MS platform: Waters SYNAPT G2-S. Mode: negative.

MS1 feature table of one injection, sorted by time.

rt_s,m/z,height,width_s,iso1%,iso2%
17,241.885,4.0e2,6,-,-
37,307.151,4.2e3,4,-,-
38,112.985,4.0e3,4,-,-
38,148.950,2.4e3,6,-,-
38,226.966,1.3e3,8,-,-
38,217.030,7.8e2,5,-,-
38,154.017,6.7e2,6,-,-
39,135.030,4.2e3,4,-,-
40,451.111,4.9e3,3,-,-
40,351.057,4.8e3,8,-,-
40,665.216,4.8e3,4,20,-
40,387.115,4.6e3,5,-,-
40,152.002,4.6e3,3,-,-
40,191.056,4.1e3,4,-,-
40,711.222,4.0e3,3,-,-
40,209.067,3.3e3,3,-,-
40,300.040,2.8e3,5,-,-
40,503.163,2.8e3,4,-,-
40,215.032,2.0e3,6,-,-
40,549.169,1.9e3,4,-,-
40,223.046,1.7e3,8,-,-
40,835.288,1.6e3,5,32,-
40,180.033,1.5e3,4,-,-
40,256.050,1.5e3,3,-,-
40,182.013,1.4e3,5,-,-
40,286.060,1.3e3,5,-,-
40,143.035,1.3e3,4,-,-
40,226.039,1.2e3,5,-,-
40,391.103,1.2e3,4,-,-
40,448.114,1.2e3,4,-,-
40,154.062,5.7e2,5,-,-
41,117.019,3.7e3,3,-,-
41,144.030,2.3e3,4,-,-
41,242.077,7.0e2,4,-,-
41,175.014,6.2e2,3,-,-
41,265.056,5.4e2,4,-,-
42,209.030,4.4e3,4,-,-
42,111.020,3.9e3,4,-,-
42,173.056,3.9e3,4,-,-
42,273.028,3.0e3,6,-,-
42,124.991,2.4e3,6,-,-
42,241.980,1.2e3,3,-,-
42,119.035,1.1e3,5,-,-
42,304.034,9.5e2,4,-,-
42,747.270,8.6e2,4,-,-
42,298.024,8.4e2,4,-,-
42,113.024,7.7e2,9,-,-
42,225.051,7.6e2,4,-,-
42,296.009,5.4e2,6,-,-
42,338.053,4.7e2,8,-,-
43,295.061,4.9e3,4,-,-
43,243.018,3.2e3,4,-,-
43,258.025,3.1e3,4,-,-
43,159.030,3.1e3,7,-,-
43,146.046,2.4e3,3,-,-
43,106.980,2.3e3,6,-,-
43,254.034,2.3e3,7,-,-
43,291.066,1.5e3,5,-,-
43,663.134,1.5e3,5,-,-
43,158.046,1.4e3,5,-,-
43,337.077,1.4e3,5,-,-
43,163.061,1.3e3,7,-,-
43,194.996,1.1e3,3,-,-
43,314.020,7.1e2,6,-,-
43,157.014,7.0e2,5,-,-
43,284.045,5.8e2,4,-,-
43,247.044,5.4e2,8,-,-
43,281.045,5.4e2,5,-,-
44,188.056,1.3e3,4,-,-
44,234.991,7.1e2,4,-,-
44,311.039,5.7e2,11,-,-
44,341.049,2.9e2,10,-,-
46,187.072,4.1e3,5,-,-
46,252.054,1.8e3,9,-,-
46,492.964,1.7e3,4,-,-
46,191.385,1.7e3,5,-,-
46,111.234,1.6e3,4,-,-
46,191.340,9.9e2,8,-,-
46,191.441,7.8e2,9,-,-
46,857.244,6.4e2,7,-,-
46,258.990,5.6e2,4,-,-
46,111.269,5.5e2,5,-,-
47,435.959,4.5e3,5,15,-
47,235.040,3.2e3,6,-,-
47,635.014,1.5e3,5,25,-
47,650.986,1.0e3,6,-,-
47,152.986,8.6e2,7,-,-
47,191.378,7.6e2,9,-,-
47,111.256,4.8e2,6,-,-
47,191.471,4.4e2,5,-,-
47,387.019,3.3e2,5,-,-
48,1181.351,4.9e3,4,-,-
48,442.985,2.9e3,7,-,-
48,208.028,1.4e3,8,-,-
48,427.011,1.3e3,6,-,-
48,261.008,1.0e3,3,-,-
48,310.970,8.4e2,7,-,-
48,1087.296,7.0e2,4,-,-
48,220.977,5.1e2,4,-,-
48,339.032,5.0e2,10,-,-
